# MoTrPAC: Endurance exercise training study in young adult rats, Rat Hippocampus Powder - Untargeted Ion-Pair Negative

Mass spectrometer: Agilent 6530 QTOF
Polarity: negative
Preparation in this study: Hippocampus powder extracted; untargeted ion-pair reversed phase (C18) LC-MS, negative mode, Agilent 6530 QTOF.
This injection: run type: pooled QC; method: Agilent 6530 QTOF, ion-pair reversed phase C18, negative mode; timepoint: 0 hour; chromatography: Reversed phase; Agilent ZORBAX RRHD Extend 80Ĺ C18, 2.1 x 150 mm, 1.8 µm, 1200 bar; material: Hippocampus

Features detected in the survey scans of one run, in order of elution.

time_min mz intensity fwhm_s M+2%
0.19 622.974 9.7e2 21 -
0.23 558.964 1.2e3 22 -
0.23 514.956 1.0e3 17 -
0.28 616.915 1.3e3 17 -
0.28 632.952 1.1e3 16 -
0.29 534.914 1.1e3 10 -
0.29 734.901 9.2e2 16 -
0.29 610.901 9.0e2 17 -
0.33 638.958 8.9e2 14 -
0.33 158.939 8.6e2 7 -
0.41 574.948 1.2e3 6 -
0.49 616.924 1.0e3 9 -
0.53 698.926 8.7e2 11 -
0.59 510.937 1.0e3 12 -
0.64 574.952 1.2e3 9 -
0.64 616.931 1.2e3 12 -
0.64 558.963 1.1e3 22 -
0.66 604.967 9.0e2 7 -
0.74 236.971 8.5e2 17 -
0.79 618.921 9.2e2 19 -
0.81 422.998 1.9e3 22 -
0.81 692.914 1.1e3 13 -
0.82 522.973 9.0e2 19 -
0.84 592.941 1.3e3 16 -
0.84 574.960 1.1e3 15 -
0.84 398.983 8.6e2 10 -
0.86 698.935 1.1e3 16 -
0.86 576.941 9.2e2 17 -
0.86 518.952 8.8e2 47 -
0.87 622.974 1.1e3 22 -
0.87 610.903 1.0e3 23 -
0.87 482.981 9.0e2 49 -
0.89 216.854 1.1e3 18 -
0.91 534.916 1.2e3 16 -
0.91 416.979 9.5e2 17 -
0.97 116.929 2.5e3 18 -
0.99 902.957 2.8e3 4 -
0.99 1037.932 2.5e3 29 -
1.01 996.932 3.2e3 8 -
1.01 602.975 3.1e3 11 -
1.01 1079.934 2.3e3 7 -
1.01 1149.939 1.7e3 6 -
1.02 569.030 1.8e3 5 -
1.04 1134.922 3.9e3 8 -
1.04 968.913 3.8e3 10 -
1.04 469.049 3.2e3 7 -
1.04 487.025 1.9e3 10 -
1.06 690.941 2.3e3 7 -
1.06 1136.925 2.2e3 9 -
1.09 1142.966 3.1e3 7 -
1.09 1039.917 2.0e3 9 -
1.11 1066.918 3.7e3 6 -
1.11 633.929 3.7e3 9 -
1.11 683.987 3.6e3 11 -
1.11 1015.930 3.2e3 8 -
1.11 1148.429 3.0e3 9 -
1.11 1040.081 2.5e3 7 -
1.11 934.919 2.1e3 7 -
1.12 1197.946 3.8e3 8 -
1.12 1097.935 3.4e3 7 -
1.12 1048.941 3.1e3 11 -
1.12 1044.986 3.0e3 7 -
1.12 1159.926 2.2e3 9 -
1.14 1156.418 2.8e3 9 -
1.14 1099.939 2.5e3 10 -
1.14 717.014 1.8e3 8 -
1.19 521.033 3.6e3 5 -
1.22 316.117 1.8e3 4 -
1.22 127.052 1.2e3 9 -
1.24 778.136 3.1e3 5 -
1.24 794.110 2.9e3 5 -
1.24 596.165 1.8e3 7 -
1.24 132.925 1.5e3 7 -
1.26 660.158 4.0e3 4 -
1.26 1103.294 3.8e3 3 -
1.26 535.144 1.1e3 4 -
1.27 459.141 2.6e3 4 -
1.29 432.129 2.8e3 5 -
1.29 727.231 2.2e3 4 -
1.29 364.093 2.0e3 6 -
1.29 852.246 1.8e3 6 -
1.31 601.202 3.7e3 5 -
1.31 470.133 1.6e3 5 -
1.31 1164.478 1.5e3 4 -
1.31 466.125 1.4e3 9 -
1.31 533.144 1.3e3 5 -
1.32 292.080 3.6e3 6 -
1.32 407.201 2.7e3 4 -
1.32 669.342 2.5e3 5 -
1.32 1193.615 2.2e3 4 -
1.32 388.162 2.0e3 6 -
1.32 800.411 1.6e3 4 -
1.32 863.344 1.5e3 5 -
1.32 795.282 1.2e3 5 -
1.32 1075.394 9.5e2 5 -
1.34 1073.393 3.8e3 5 -
1.34 256.050 2.7e3 6 -
1.34 1079.448 2.1e3 5 -
1.34 226.040 1.5e3 12 -
1.34 1057.419 1.1e3 5 -
1.36 1045.009 4.0e3 6 -
1.36 452.138 2.8e3 4 -
1.36 277.059 2.3e3 5 -
1.36 464.247 1.9e3 4 -
1.36 283.114 1.1e3 5 -
1.36 680.183 9.3e2 4 -
1.37 139.985 9.6e2 10 -
1.39 307.074 4.0e3 4 -
1.39 313.129 3.7e3 4 -
1.39 271.082 1.1e3 4 -
1.41 265.027 3.4e3 4 -
1.41 78.960 3.0e3 17 -
1.41 1040.371 2.5e3 5 -
1.41 909.302 2.5e3 4 -
1.41 768.284 2.4e3 3 -
1.41 627.263 1.4e3 4 -
1.41 369.101 9.1e2 6 -
1.42 919.252 3.9e3 6 -
1.42 867.254 3.1e3 4 -
1.42 422.050 3.1e3 5 -
1.42 553.120 2.8e3 5 -
1.42 1060.269 2.7e3 5 -
1.42 1008.274 2.6e3 4 -
1.42 1050.321 2.1e3 4 -
1.42 847.187 1.6e3 4 -
1.42 1191.330 1.5e3 3 -
1.42 1030.252 1.4e3 5 -
1.42 1149.290 1.3e3 4 -
1.42 779.234 1.2e3 6 -
1.42 961.299 1.1e3 5 -
1.44 835.157 3.2e3 6 -
1.44 1018.222 3.1e3 6 -
1.44 899.186 2.8e3 5 -
1.44 857.138 2.5e3 5 -
1.44 1159.242 2.2e3 5 -
1.44 758.166 2.1e3 6 -
1.44 506.144 1.9e3 11 -
1.44 998.155 1.7e3 6 -
1.44 716.121 1.7e3 4 -
1.44 774.139 1.5e3 6 -
1.44 1082.251 1.4e3 5 -
1.44 915.156 1.4e3 7 -
1.44 1139.179 1.2e3 5 -
1.44 873.108 1.2e3 5 -
1.44 976.178 1.1e3 5 -
1.44 648.167 9.2e2 11 -
1.44 1187.247 9.1e2 4 -
1.44 59.014 8.7e2 7 -
1.46 627.098 3.9e3 14 -
1.46 1040.204 2.2e3 6 -
1.46 1181.222 1.6e3 6 -
1.46 465.100 1.5e3 13 -
1.46 1197.194 1.5e3 4 -
1.46 1056.175 1.5e3 6 -
1.46 1062.183 1.2e3 4 -
1.46 937.139 1.1e3 5 -
1.46 1014.131 1.0e3 5 -
1.47 318.988 1.6e3 16 -
1.47 116.072 1.4e3 4 -
1.47 848.119 8.6e2 9 -
1.49 1092.201 2.9e3 10 -
1.49 925.107 2.7e3 13 -
1.49 806.070 1.6e3 17 -
1.49 1108.172 1.5e3 13 -
1.49 826.135 1.4e3 7 -
1.49 830.228 1.4e3 10 -
1.49 1130.152 1.3e3 12 -
1.49 987.126 1.0e3 12 -
1.49 953.102 9.6e2 17 -
1.49 973.164 9.5e2 13 -
1.51 647.163 3.9e3 11 -
1.51 1066.124 2.4e3 14 -
1.51 810.164 2.3e3 11 -
1.51 971.248 2.1e3 9 -
1.51 1192.171 1.5e3 13 -
1.51 967.154 1.4e3 11 -
1.51 1114.186 1.3e3 9 -
1.51 486.080 1.2e3 16 -
1.51 1134.249 1.1e3 9 -
1.51 993.230 1.1e3 8 -
1.51 1150.215 1.0e3 11 -
1.51 1104.077 8.9e2 15 -
1.52 951.183 2.7e3 10 -
1.52 643.070 2.1e3 12 -
1.52 1112.266 1.9e3 8 -
1.52 790.098 1.4e3 19 -
1.52 943.074 1.3e3 14 -
1.52 669.143 1.3e3 9 -
1.52 282.034 1.3e3 9 -
1.52 1150.124 1.2e3 4 -
1.52 314.028 1.1e3 8 -
1.52 989.134 9.8e2 7 -
1.52 689.212 9.4e2 13 -
1.54 784.089 2.8e3 13 -
1.54 947.089 2.4e3 14 -
1.54 923.008 1.2e3 17 -
1.54 965.058 1.1e3 16 -
1.54 174.042 1.0e3 12 -
1.56 986.126 4.0e3 13 -
1.56 585.051 3.2e3 16 -
1.56 1072.137 2.6e3 14 -
1.56 1088.107 2.2e3 14 -
1.56 1084.092 1.3e3 13 -
1.56 901.027 1.2e3 13 -
1.56 802.055 1.0e3 14 -
1.56 1067.129 9.5e2 9 -
1.57 883.059 2.6e3 12 -
1.57 1127.145 2.5e3 13 21
1.57 1024.078 2.4e3 14 -
1.57 1187.080 2.3e3 14 -
1.57 563.069 2.2e3 14 -
1.57 748.052 2.1e3 17 -
1.57 926.106 1.4e3 9 -
1.57 985.126 1.1e3 10 -
1.59 460.005 2.7e3 17 -
1.59 764.022 2.5e3 14 -
1.59 1106.074 1.6e3 13 -
1.59 1126.058 1.1e3 15 -
1.59 481.991 1.0e3 24 -
1.59 240.937 9.0e2 10 -
1.61 1008.108 3.7e3 12 -
1.61 742.040 2.9e3 13 -
1.61 1165.096 2.1e3 13 -
1.61 607.033 1.8e3 21 -
1.61 781.990 1.3e3 16 -
1.61 921.012 1.1e3 14 -
1.61 665.052 1.0e3 19 -
1.62 1149.127 3.7e3 13 -
1.62 726.070 3.4e3 16 -
1.62 239.938 2.9e3 15 -
1.62 1171.108 2.3e3 13 -
1.62 1030.089 2.2e3 14 -
1.62 931.118 2.0e3 16 -
1.62 889.070 1.9e3 15 -
1.62 760.008 1.2e3 13 -
1.62 640.970 1.1e3 14 -
1.62 1094.120 1.0e3 17 -
1.62 944.991 9.7e2 9 -
1.62 705.090 8.9e2 16 -
1.62 803.975 8.8e2 5 -
1.62 965.995 8.7e2 9 -
1.64 1061.016 3.8e3 4 -
1.64 957.971 3.1e3 6 -
1.64 1041.042 3.0e3 3 -
1.64 601.021 2.9e3 16 -
1.64 1046.059 2.6e3 14 -
1.64 805.984 2.4e3 7 -
1.64 1155.973 1.9e3 10 -
1.64 1064.022 1.3e3 15 -
1.64 1090.024 1.2e3 9 -
1.64 1084.008 1.2e3 9 -
1.64 1144.029 1.0e3 14 -
1.64 985.038 9.9e2 16 -
1.64 1193.090 9.8e2 13 -
1.64 801.976 9.8e2 17 -
1.64 779.994 9.7e2 15 -
1.64 960.964 9.2e2 13 -
1.64 1086.013 9.1e2 14 -
1.64 942.995 8.5e2 14 -
1.66 905.042 2.8e3 11 -
1.66 383.098 1.9e3 12 -
1.66 466.014 1.6e3 17 -
1.66 1068.040 1.5e3 14 -
1.66 927.023 1.5e3 16 -
1.66 1052.071 1.4e3 10 -
1.66 969.071 1.2e3 16 -
1.66 1035.935 9.7e2 6 -
1.66 1101.981 9.5e2 13 -
1.66 629.014 9.3e2 11 -
1.67 384.092 1.3e3 6 -
1.67 644.988 1.0e3 12 -
1.67 911.051 9.5e2 16 -
1.67 302.065 9.1e2 9 -
1.67 1132.070 8.9e2 15 -
1.69 623.005 2.2e3 17 -
1.69 786.005 1.8e3 10 -
1.69 649.079 1.3e3 18 -
1.69 949.006 1.2e3 12 -
1.69 964.975 1.1e3 6 -
1.69 1079.940 1.0e3 7 -
1.69 542.002 8.6e2 4 -
1.71 638.980 1.0e3 10 -
1.71 1105.992 9.0e2 13 -
1.71 477.972 8.9e2 11 -
1.72 243.063 1.9e3 10 -
1.74 194.906 1.4e3 10 -
1.74 483.987 9.0e2 12 -
1.76 653.023 1.2e3 11 -
1.76 705.150 1.1e3 14 -
1.77 239.072 1.3e3 17 -
1.77 476.058 1.2e3 10 -
1.79 148.044 2.2e3 7 -
1.79 375.134 1.2e3 9 -
1.79 491.018 1.1e3 7 -
1.79 663.971 9.6e2 11 -
1.79 570.014 9.2e2 10 -
1.79 565.996 9.0e2 17 -
1.79 395.061 8.8e2 7 -
1.81 124.008 2.9e3 12 -
1.81 111.021 2.7e3 11 -
1.81 230.048 2.2e3 9 -
1.81 319.078 1.6e3 7 -
1.81 388.036 1.3e3 9 -
1.81 564.000 1.1e3 12 -
1.81 477.066 1.1e3 9 -
1.82 552.044 1.1e3 6 -
1.82 114.934 1.1e3 12 -
1.82 645.998 1.1e3 12 -
1.84 141.017 2.9e3 9 -
1.84 117.929 1.7e3 58 -
1.84 546.026 1.3e3 8 -
1.84 470.041 1.2e3 7 -
1.84 488.011 1.1e3 11 -
1.84 581.969 1.0e3 8 -
1.86 216.854 1.9e3 14 -
1.86 480.986 1.8e3 16 -
1.86 464.021 1.0e3 10 -
1.86 401.988 8.8e2 12 -
1.89 217.004 2.2e3 13 -
1.89 559.984 1.0e3 10 -
1.89 720.975 9.8e2 17 -
1.89 143.992 9.6e2 8 -
1.91 474.969 1.5e3 12 -
1.91 463.013 1.5e3 17 -
1.91 299.006 1.2e3 11 -
1.91 574.954 1.0e3 16 -
1.92 638.974 1.5e3 17 -
1.92 456.995 1.1e3 7 -
1.92 656.953 1.0e3 10 -
1.92 1039.926 9.1e2 11 -
1.94 556.972 1.9e3 19 -
1.94 539.003 1.3e3 9 -
1.94 584.970 9.0e2 14 -
1.94 659.948 8.6e2 9 -
1.96 451.039 2.0e3 8 -
1.96 321.018 1.2e3 10 -
1.96 430.974 9.6e2 9 -
1.96 802.976 9.1e2 10 -
1.97 414.979 1.6e3 10 -
1.97 375.020 1.1e3 6 -
1.99 555.000 1.1e3 9 -
1.99 590.959 1.1e3 9 -
1.99 375.051 8.8e2 11 -
2.01 293.052 3.4e3 10 -
2.01 235.958 1.4e3 12 -
2.01 609.058 1.3e3 9 -
2.01 670.955 1.1e3 7 -
2.01 510.971 9.9e2 8 -
2.01 250.972 8.7e2 8 -
2.01 315.002 8.6e2 12 -
2.02 397.006 2.5e3 12 -
2.02 490.964 1.7e3 10 -
2.02 479.010 1.3e3 11 -
2.02 549.017 1.1e3 6 -
2.02 408.991 1.1e3 8 -
2.04 545.015 1.3e3 20 -
2.04 1041.038 1.1e3 25 -
2.04 642.998 9.9e2 8 -
2.04 596.975 9.4e2 12 -
2.04 956.972 8.7e2 9 -
2.04 725.005 8.7e2 7 -
2.06 220.009 1.4e3 12 -
2.06 332.977 1.1e3 7 -
2.11 338.088 1.1e3 4 -
2.14 409.130 1.0e3 11 -
2.16 598.135 1.4e3 6 -
2.16 792.248 9.9e2 5 -
2.16 405.105 9.8e2 5 -
2.16 491.131 8.7e2 9 -
2.17 333.144 1.8e3 6 -
2.17 536.205 1.8e3 7 -
2.17 580.162 1.7e3 7 -
2.17 415.148 1.5e3 8 -
2.17 480.202 1.5e3 7 -
2.17 645.318 1.4e3 12 -
2.17 574.246 1.3e3 7 -
2.17 539.220 1.2e3 7 -
2.17 1079.939 1.1e3 42 -
2.17 392.150 1.0e3 7 -
2.17 448.281 8.7e2 6 -
2.19 339.163 2.8e3 5 -
2.19 383.126 2.5e3 6 -
2.19 486.222 2.3e3 8 -
2.19 250.952 2.2e3 11 -
2.19 189.097 2.1e3 8 -
2.19 492.242 2.1e3 6 -
2.19 568.225 1.4e3 9 -
2.19 459.120 1.1e3 5 -
2.19 639.298 9.9e2 12 -
2.19 495.251 8.5e2 6 -
2.21 250.954 1.7e3 9 -
2.21 325.042 1.5e3 9 -
2.21 689.285 1.2e3 5 -
2.21 535.197 1.1e3 11 -
2.21 739.267 1.0e3 5 -
2.22 452.087 1.1e3 11 -
2.22 590.205 1.0e3 7 -
2.24 552.060 1.3e3 5 -
2.24 530.185 1.2e3 7 -
2.25 616.094 9.0e2 11 -
